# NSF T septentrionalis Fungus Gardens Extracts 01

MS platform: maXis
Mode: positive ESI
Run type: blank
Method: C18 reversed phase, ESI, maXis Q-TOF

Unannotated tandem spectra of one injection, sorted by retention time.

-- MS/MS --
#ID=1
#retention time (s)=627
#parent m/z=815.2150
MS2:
{221.0859, 12.1};
{225.0427, 16.8};
{239.0946, 40.6};
{240.0970, 14.0};
{241.0960, 5.4};
{266.9974, 12.9};
{281.0515, 25.3};
{285.0133, 30.2};
{286.0079, 7.8};
{299.0620, 81.3};
{300.0645, 21.8};
{301.0599, 12.2};
{341.0177, 12.6};
{344.9761, 15.5};
{355.0706, 100.0};
{356.0704, 30.3};
{357.0698, 13.8};
{358.0631, 7.6};
{359.0298, 26.3};
{360.0279, 10.1};
{361.0340, 6.9};
{373.0792, 5.5};
{400.9819, 7.1};
{415.0363, 16.4};
{416.0368, 9.1};
{418.9944, 17.3};
{429.0916, 6.5};
{534.9669, 6.8}

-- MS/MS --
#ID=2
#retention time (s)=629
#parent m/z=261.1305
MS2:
{174.8562, 4.1};
{189.0886, 6.1};
{258.1129, 6.3};
{261.1295, 100.0}

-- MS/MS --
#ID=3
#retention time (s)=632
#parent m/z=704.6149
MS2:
{221.1517, 8.5};
{225.0558, 5.5};
{251.2404, 6.3};
{252.2296, 6.6};
{275.2144, 5.9};
{277.1766, 5.5};
{279.2096, 5.2};
{285.2624, 5.4};
{299.0594, 6.1};
{308.2896, 5.2};
{315.0246, 7.4};
{342.0242, 7.0};
{355.0680, 18.3};
{356.0663, 9.9};
{357.0682, 10.5};
{368.3428, 6.3};
{377.3172, 24.0};
{379.3353, 5.3};
{394.2415, 6.7};
{410.3631, 5.5};
{496.2322, 5.6};
{563.5283, 7.5};
{589.5311, 12.9};
{590.5196, 17.0};
{701.4456, 5.9};
{701.5898, 7.2};
{702.6398, 8.7};
{704.6108, 100.0}

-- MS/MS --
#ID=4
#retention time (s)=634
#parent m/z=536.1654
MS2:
{223.0672, 8.4};
{224.0668, 8.2};
{225.0409, 10.8};
{229.0372, 4.3};
{239.0965, 9.1};
{281.0537, 26.2};
{282.0531, 10.9};
{282.2816, 16.4};
{283.0270, 5.5};
{283.0542, 6.4};
{299.0612, 100.0};
{300.0619, 24.4};
{301.0619, 16.5};
{326.9670, 17.4};
{341.0150, 5.5};
{344.9771, 36.1};
{345.9749, 7.8};
{359.0295, 16.6};
{398.9997, 5.3};
{415.0369, 17.2};
{416.0365, 8.6}

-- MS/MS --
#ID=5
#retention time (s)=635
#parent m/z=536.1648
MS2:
{225.0432, 9.5};
{239.0946, 6.6};
{281.0517, 35.0};
{282.0530, 10.5};
{283.0411, 5.8};
{299.0614, 100.0};
{300.0618, 24.9};
{301.0604, 11.5};
{326.9673, 12.2};
{327.9648, 4.4};
{341.0167, 8.0};
{344.9762, 22.9};
{345.9771, 6.2};
{359.0282, 10.0};
{360.0309, 4.2};
{415.0375, 15.9};
{416.0376, 4.9}

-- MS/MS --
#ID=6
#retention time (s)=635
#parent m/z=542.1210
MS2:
{223.0827, 3.4};
{240.0939, 3.1};
{281.0512, 7.3};
{282.0524, 3.0};
{283.0492, 9.4};
{284.0482, 2.5};
{285.0379, 2.4};
{286.0285, 2.5};
{299.0601, 9.3};
{300.0624, 13.3};
{301.0591, 25.2};
{302.0633, 13.4};
{303.0598, 5.3};
{304.0611, 2.3};
{327.9658, 2.6};
{329.9595, 3.1};
{330.9562, 4.0};
{344.0144, 3.2};
{344.9751, 2.5};
{345.9710, 2.4};
{346.9722, 5.5};
{347.9704, 4.7};
{348.9745, 3.0};
{361.0240, 2.3};
{362.0267, 4.1};
{418.0315, 4.4};
{419.0423, 2.8};
{542.1207, 100.0}

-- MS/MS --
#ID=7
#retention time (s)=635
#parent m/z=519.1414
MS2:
{221.0815, 4.1};
{223.0741, 5.3};
{225.0443, 15.1};
{226.0371, 4.5};
{227.0204, 5.1};
{228.9545, 4.9};
{239.0920, 5.5};
{266.9932, 4.2};
{281.0533, 32.3};
{282.0527, 8.9};
{283.0341, 6.8};
{299.0610, 100.0};
{300.0640, 23.9};
{301.0569, 22.2};
{326.9683, 7.4};
{344.9785, 26.1};
{345.9810, 13.2};
{346.9747, 9.1};
{359.0278, 8.2}

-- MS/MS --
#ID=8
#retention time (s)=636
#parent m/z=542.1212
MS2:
{222.0845, 1.5};
{223.0812, 1.4};
{227.0411, 2.5};
{240.0893, 1.4};
{281.0520, 2.1};
{282.0490, 3.6};
{283.0488, 7.5};
{284.0493, 5.4};
{285.0450, 2.9};
{299.0632, 6.6};
{300.0620, 8.8};
{301.0602, 19.0};
{302.0608, 9.8};
{303.0583, 4.9};
{304.0569, 3.6};
{328.9625, 1.4};
{329.9616, 1.6};
{344.0174, 2.0};
{345.9753, 3.6};
{346.9712, 2.8};
{347.9754, 4.8};
{348.9763, 2.6};
{361.0269, 2.0};
{362.0276, 3.0};
{417.0381, 1.7};
{418.0371, 2.9};
{419.0304, 3.0};
{542.1215, 100.0}

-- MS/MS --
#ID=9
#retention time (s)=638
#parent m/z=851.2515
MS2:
{223.0650, 13.5};
{225.0397, 11.9};
{240.0937, 6.1};
{287.0032, 5.0};
{299.0618, 21.7};
{303.0110, 5.5};
{341.0118, 4.8};
{343.0227, 8.7};
{355.0673, 49.0};
{356.0668, 24.9};
{357.0619, 9.0};
{359.0308, 15.3};
{361.0246, 5.6};
{371.1030, 8.8};
{416.0334, 5.4};
{417.0322, 5.6};
{418.9980, 5.0};
{429.0840, 12.2};
{432.0948, 5.1};
{474.9953, 5.9};
{489.0633, 5.5};
{705.4909, 11.2};
{808.0003, 100.0};
{809.0041, 15.1};
{831.6376, 9.2};
{832.6493, 5.7};
{848.6797, 5.7};
{849.6985, 10.7}

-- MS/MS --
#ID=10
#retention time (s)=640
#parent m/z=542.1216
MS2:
{176.0301, 6.9};
{225.0681, 8.6};
{226.0580, 7.8};
{227.0374, 13.1};
{241.0972, 14.8};
{279.1844, 6.8};
{283.0526, 6.3};
{284.0276, 6.1};
{284.0554, 13.0};
{285.0467, 8.8};
{287.1435, 6.1};
{300.0650, 23.1};
{301.0586, 66.0};
{302.0627, 15.4};
{303.0542, 10.2};
{329.9617, 13.1};
{330.9605, 12.5};
{343.0140, 8.2};
{344.9715, 9.5};
{347.9785, 10.1};
{348.9734, 8.6};
{365.9916, 10.0};
{378.2831, 6.7};
{414.4420, 6.7};
{415.0823, 6.5};
{418.0360, 13.4};
{540.5602, 7.3};
{542.1227, 100.0}

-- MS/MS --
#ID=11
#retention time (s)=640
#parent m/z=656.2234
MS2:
{223.0652, 5.7};
{237.0792, 100.0};
{238.0805, 23.0};
{239.0779, 12.9};
{311.0976, 5.6}

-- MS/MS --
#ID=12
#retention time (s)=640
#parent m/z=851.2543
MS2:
{225.0501, 5.1};
{239.0957, 7.9};
{266.9962, 4.5};
{281.0504, 12.0};
{285.0057, 9.5};
{297.0786, 5.8};
{299.0635, 12.3};
{300.0644, 4.9};
{301.0588, 6.5};
{355.0721, 55.5};
{356.0691, 31.3};
{357.0791, 5.6};
{359.0282, 23.7};
{359.0662, 4.7};
{360.0281, 20.4};
{361.0308, 6.8};
{371.0997, 7.0};
{373.0746, 7.3};
{416.0426, 8.8};
{421.9914, 5.3};
{429.0858, 6.7};
{705.4901, 5.4};
{807.9978, 100.0};
{809.0072, 11.2};
{810.0175, 5.3};
{831.6311, 5.5};
{847.6555, 4.8};
{849.6844, 8.3}

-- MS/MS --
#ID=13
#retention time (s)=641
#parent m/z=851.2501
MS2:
{221.0865, 11.8};
{223.0643, 12.2};
{225.0418, 11.3};
{239.0956, 18.6};
{281.0493, 7.4};
{285.0071, 7.6};
{299.0641, 22.1};
{321.1090, 6.5};
{341.0132, 7.1};
{355.0683, 69.0};
{355.1236, 9.2};
{356.0695, 29.3};
{357.0652, 16.7};
{359.0290, 12.4};
{361.0297, 7.2};
{371.0980, 10.6};
{373.0980, 6.9};
{400.9848, 10.8};
{415.0367, 21.0};
{417.0307, 7.7};
{429.0867, 12.2};
{445.1428, 8.0};
{489.0545, 7.3};
{578.1245, 7.1};
{696.0045, 7.6};
{808.0016, 100.0};
{809.0089, 19.7};
{849.6736, 8.1}

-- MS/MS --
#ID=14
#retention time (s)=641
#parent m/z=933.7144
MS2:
{217.1547, 19.8};
{246.1322, 19.9};
{338.2757, 17.0};
{483.3407, 16.0};
{503.3928, 20.6};
{597.4792, 25.4};
{600.5013, 18.6};
{604.3114, 18.2};
{613.4755, 17.5};
{637.4427, 16.3};
{680.5002, 25.6};
{749.5738, 18.7};
{761.5711, 17.7};
{806.5886, 17.9};
{845.6304, 30.8};
{846.6273, 17.5};
{847.6334, 29.6};
{877.7492, 16.8};
{915.7010, 36.1};
{916.6873, 33.5};
{930.6489, 26.0};
{931.1973, 39.5};
{931.5366, 21.5};
{931.6545, 23.5};
{931.6840, 19.1};
{932.1653, 41.7};
{932.2042, 40.4};
{933.7155, 100.0}

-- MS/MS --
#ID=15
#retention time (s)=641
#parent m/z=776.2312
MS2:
{185.0732, 14.3};
{195.0060, 17.5};
{225.0651, 13.4};
{234.1149, 14.3};
{235.2441, 14.1};
{239.0871, 13.8};
{256.1129, 13.6};
{265.2508, 16.3};
{297.0809, 23.2};
{299.0644, 49.6};
{300.0612, 22.4};
{341.0149, 46.6};
{344.9675, 16.1};
{345.1983, 15.0};
{355.0746, 100.0};
{356.0716, 45.2};
{357.0695, 16.5};
{359.0304, 46.4};
{362.0474, 13.8};
{371.1039, 29.7};
{371.2711, 13.4};
{423.3594, 27.1};
{477.3452, 14.0};
{479.3636, 24.4};
{575.4932, 18.0};
{693.9965, 55.3};
{745.5867, 15.3};
{774.6090, 44.4}

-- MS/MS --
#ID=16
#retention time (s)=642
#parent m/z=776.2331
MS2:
{195.0034, 60.7};
{204.0271, 14.3};
{208.1383, 12.3};
{223.0612, 36.4};
{225.0461, 12.3};
{263.0719, 12.4};
{268.9840, 19.1};
{281.0433, 17.3};
{283.0455, 24.6};
{285.0134, 17.2};
{299.0576, 68.3};
{301.0583, 14.4};
{303.0218, 16.4};
{315.1589, 14.9};
{341.0208, 21.5};
{355.0702, 100.0};
{356.0681, 43.7};
{359.0307, 46.9};
{371.1045, 25.0};
{417.0212, 17.9};
{423.3728, 14.6};
{429.0825, 14.3};
{609.2360, 14.3};
{693.9927, 77.1};
{721.5482, 14.6};
{772.6853, 13.2};
{773.6274, 35.8};
{774.6211, 37.6}

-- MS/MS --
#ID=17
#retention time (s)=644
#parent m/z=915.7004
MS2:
{179.1435, 7.1};
{185.1330, 6.7};
{223.1421, 6.6};
{241.1976, 11.6};
{261.2164, 6.6};
{270.9790, 6.8};
{369.2545, 8.0};
{551.2856, 8.7};
{567.0435, 8.6};
{592.2685, 6.6};
{593.4588, 8.5};
{599.5012, 7.5};
{605.2843, 23.1};
{606.2816, 9.0};
{607.4587, 10.0};
{609.2608, 6.8};
{636.4472, 9.1};
{637.2986, 30.0};
{637.3875, 6.7};
{639.2766, 6.6};
{692.6049, 9.0};
{854.6786, 7.5};
{872.4459, 7.0};
{876.7133, 7.9};
{883.5713, 11.9};
{884.5682, 16.8};
{913.6896, 17.7};
{915.7028, 100.0}

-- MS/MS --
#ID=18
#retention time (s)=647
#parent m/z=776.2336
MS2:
{175.2061, 13.5};
{184.0711, 25.1};
{195.0062, 13.5};
{221.0836, 23.2};
{225.0456, 34.0};
{239.0949, 29.7};
{267.0013, 17.7};
{281.0551, 22.2};
{282.0497, 12.8};
{299.0623, 37.5};
{341.0237, 15.3};
{355.0698, 100.0};
{356.0749, 13.2};
{357.0697, 26.2};
{359.0327, 41.7};
{415.0338, 23.3};
{418.9962, 14.2};
{430.0906, 13.6};
{460.9520, 27.5};
{462.9476, 17.0};
{475.0044, 59.4};
{476.0014, 21.6};
{477.0017, 31.2};
{549.0336, 27.3};
{563.0788, 13.2};
{693.9944, 21.1};
{773.6234, 16.9};
{774.6177, 24.5}

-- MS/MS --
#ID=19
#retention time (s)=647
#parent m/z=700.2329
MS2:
{223.0618, 20.5};
{224.0626, 4.8};
{225.0453, 10.2};
{266.9958, 10.3};
{268.9769, 6.0};
{281.0485, 10.9};
{282.0679, 6.0};
{285.0096, 36.8};
{286.0076, 8.5};
{297.0846, 5.9};
{299.0614, 48.8};
{300.0615, 9.4};
{301.0588, 11.8};
{303.0248, 6.3};
{339.0403, 4.9};
{341.0164, 16.3};
{343.0171, 4.7};
{355.0689, 100.0};
{356.0683, 34.4};
{357.0695, 19.6};
{358.0635, 5.4};
{359.0285, 42.0};
{360.0287, 6.6};
{371.1071, 5.5};
{372.0995, 4.9};
{373.0820, 9.3};
{429.0856, 8.8};
{430.0905, 6.1}

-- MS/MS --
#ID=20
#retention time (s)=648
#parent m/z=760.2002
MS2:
{223.0632, 30.8};
{224.0643, 5.5};
{225.0410, 18.7};
{227.0241, 4.0};
{266.9959, 6.4};
{281.0490, 17.0};
{282.0582, 5.6};
{285.0110, 20.7};
{297.0809, 7.9};
{299.0617, 55.8};
{300.0630, 12.3};
{301.0589, 6.7};
{341.0182, 6.1};
{355.0695, 100.0};
{356.0705, 35.8};
{357.0677, 18.5};
{359.0275, 16.8};
{360.0231, 4.2};
{371.1008, 12.6};
{373.0803, 9.2};
{429.0877, 20.7};
{430.0884, 8.5}

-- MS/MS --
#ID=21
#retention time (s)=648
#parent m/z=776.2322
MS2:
{239.0957, 46.2};
{240.0923, 22.0};
{267.9984, 17.2};
{285.0089, 61.3};
{299.0588, 100.0};
{341.0327, 22.2};
{355.0717, 99.0};
{356.0753, 22.9};
{357.0606, 25.2};
{359.0240, 31.4};
{371.0972, 21.4};
{386.2869, 17.7};
{416.0327, 25.2};
{418.9950, 19.0};
{429.0900, 18.4};
{460.9485, 25.7};
{474.9982, 44.9};
{476.0039, 18.7};
{477.0058, 47.6};
{478.9603, 25.9};
{550.0234, 19.0};
{561.9787, 23.0};
{564.0665, 21.5};
{693.9938, 60.8};
{695.0110, 16.9};
{773.5976, 24.7};
{773.6422, 43.9};
{774.6285, 28.2}

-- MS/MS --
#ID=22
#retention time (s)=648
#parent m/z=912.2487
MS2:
{223.0600, 32.6};
{225.0560, 17.4};
{227.0200, 16.6};
{259.2087, 15.3};
{285.0097, 16.2};
{286.0092, 20.7};
{299.0649, 17.4};
{300.0630, 15.2};
{301.0605, 23.4};
{342.0160, 14.8};
{355.0702, 100.0};
{356.0697, 35.5};
{357.0689, 46.3};
{359.0267, 26.4};
{360.0263, 13.2};
{361.0328, 13.5};
{373.0794, 22.7};
{415.0393, 21.2};
{429.0913, 38.8};
{595.4669, 21.9};
{596.4715, 22.3};
{597.4826, 30.8};
{599.4996, 35.4};
{605.2515, 15.7};
{605.2786, 17.3};
{636.2971, 13.4};
{908.6970, 18.8};
{910.7187, 32.5}

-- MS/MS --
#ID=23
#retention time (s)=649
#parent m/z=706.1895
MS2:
{225.0443, 39.1};
{266.9988, 12.3};
{285.0106, 23.7};
{286.0143, 22.0};
{287.0048, 16.0};
{288.0040, 16.0};
{299.0643, 19.9};
{300.0651, 37.9};
{301.0575, 38.9};
{302.0615, 25.8};
{305.0219, 16.0};
{343.0309, 12.7};
{355.0724, 29.5};
{356.0709, 66.9};
{357.0705, 100.0};
{358.0665, 61.1};
{359.0259, 22.8};
{359.0696, 25.7};
{360.0323, 22.4};
{361.0271, 33.2};
{363.0202, 14.9};
{374.1044, 13.9};
{431.0873, 12.0};
{432.0859, 14.5};
{563.5062, 12.0};
{703.5871, 13.1};
{704.5764, 12.6};
{706.1857, 57.6}

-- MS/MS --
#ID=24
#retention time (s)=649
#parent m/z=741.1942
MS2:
{207.0346, 11.6};
{224.0569, 9.6};
{225.0397, 25.1};
{227.0453, 9.2};
{228.9976, 12.2};
{275.2015, 10.2};
{281.0520, 12.2};
{285.0074, 27.2};
{287.0008, 9.0};
{299.0619, 100.0};
{300.0629, 40.7};
{311.2907, 10.2};
{325.2354, 10.6};
{336.2153, 10.7};
{341.0127, 24.4};
{342.0190, 15.7};
{344.9737, 15.2};
{345.9739, 15.2};
{355.0833, 10.4};
{359.0272, 62.8};
{360.0221, 22.3};
{412.3710, 9.3};
{415.0420, 40.5};
{499.0302, 9.7};
{507.1013, 10.0};
{550.5048, 12.2};
{551.5059, 12.9};
{570.3762, 16.1}

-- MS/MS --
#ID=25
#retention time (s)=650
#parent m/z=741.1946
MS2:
{207.0363, 22.3};
{221.0776, 15.3};
{225.0442, 40.3};
{239.0943, 22.7};
{241.0902, 9.1};
{266.9966, 17.4};
{281.0501, 57.5};
{285.0063, 11.4};
{299.0605, 100.0};
{300.0670, 19.1};
{301.0531, 21.9};
{326.9655, 8.2};
{335.2143, 8.5};
{341.0197, 31.4};
{342.0211, 28.1};
{344.9895, 9.8};
{355.0712, 22.6};
{355.3306, 8.1};
{359.0286, 56.9};
{361.0288, 13.3};
{363.9975, 9.3};
{415.0446, 29.5};
{416.0393, 22.3};
{429.0775, 8.5};
{430.0989, 17.0};
{430.3716, 8.2};
{551.5157, 10.5};
{569.3732, 14.1}

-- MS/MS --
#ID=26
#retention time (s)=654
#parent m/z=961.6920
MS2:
{257.0602, 7.2};
{335.2214, 6.4};
{339.1081, 15.6};
{342.1176, 6.7};
{357.1292, 6.3};
{369.2101, 6.6};
{413.1814, 6.1};
{476.1772, 6.5};
{575.4167, 6.1};
{610.4808, 6.2};
{676.1152, 7.4};
{736.5973, 9.3};
{746.5275, 6.9};
{829.7654, 6.6};
{832.7502, 8.6};
{899.6535, 6.5};
{901.6906, 7.0};
{915.5270, 6.2};
{922.9934, 8.4};
{957.5259, 14.3};
{957.6536, 7.8};
{958.4812, 6.3};
{958.5359, 12.7};
{958.7356, 6.5};
{959.5463, 18.5};
{959.6859, 16.4};
{959.7221, 19.7};
{961.6863, 100.0}

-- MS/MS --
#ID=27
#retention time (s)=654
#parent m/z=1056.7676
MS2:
{355.0588, 12.5};
{388.1823, 11.0};
{390.3607, 11.8};
{418.1799, 7.2};
{434.1720, 14.2};
{435.1855, 14.7};
{451.2627, 6.5};
{491.2439, 6.5};
{503.1015, 9.0};
{507.0970, 7.8};
{599.0015, 13.9};
{647.4679, 8.4};
{653.1193, 7.6};
{700.1377, 6.9};
{715.5644, 6.4};
{817.0559, 7.0};
{826.5879, 7.9};
{869.7389, 8.0};
{871.5616, 13.0};
{891.7524, 9.0};
{943.6429, 6.5};
{957.9990, 7.2};
{962.8297, 6.7};
{979.7744, 8.9};
{996.7231, 6.8};
{1052.7433, 7.3};
{1054.7701, 18.1};
{1056.7667, 100.0}

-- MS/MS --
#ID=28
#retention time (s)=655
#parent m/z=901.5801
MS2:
{191.1891, 10.1};
{212.1027, 10.5};
{233.1904, 10.4};
{265.2084, 12.2};
{283.9903, 11.6};
{343.1996, 9.6};
{531.2325, 11.1};
{546.2839, 10.9};
{547.4036, 9.8};
{554.5012, 9.5};
{563.2642, 37.3};
{573.4856, 13.0};
{591.2576, 100.0};
{592.2831, 20.2};
{593.2686, 18.6};
{605.2327, 11.7};
{611.4520, 12.4};
{622.2877, 14.9};
{623.2784, 59.9};
{624.2893, 46.4};
{625.2906, 27.8};
{672.4930, 9.7};
{736.6456, 13.8};
{869.5427, 12.3};
{871.5813, 12.3};
{898.6658, 9.6};
{898.7584, 12.3};
{901.5900, 42.5}

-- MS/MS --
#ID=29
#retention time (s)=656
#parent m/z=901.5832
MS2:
{177.0448, 9.1};
{271.1689, 8.4};
{323.0741, 8.1};
{405.1737, 8.6};
{499.3961, 10.3};
{513.3666, 9.1};
{533.0790, 7.7};
{534.3437, 7.2};
{559.2310, 12.6};
{560.4639, 8.5};
{561.3304, 11.7};
{563.2711, 8.4};
{573.4802, 10.7};
{575.4922, 10.6};
{591.2628, 100.0};
{592.2695, 48.7};
{594.2600, 8.6};
{622.2750, 33.9};
{623.2802, 48.4};
{624.2897, 35.5};
{736.6398, 36.0};
{851.7014, 7.6};
{869.5540, 17.7};
{870.5510, 7.3};
{897.7730, 8.7};
{898.7005, 7.9};
{899.7288, 11.4};
{901.5802, 32.5}

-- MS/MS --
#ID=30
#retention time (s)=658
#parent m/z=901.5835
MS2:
{531.2531, 6.7};
{559.2339, 8.9};
{563.2689, 6.1};
{591.2590, 100.0};
{592.2580, 27.3};
{593.2622, 7.3};
{622.2816, 10.8};
{623.2853, 71.9};
{624.2951, 24.5};
{869.5634, 14.5};
{870.5620, 7.8};
{871.5557, 6.0};
{898.7802, 5.5};
{901.5851, 38.3}
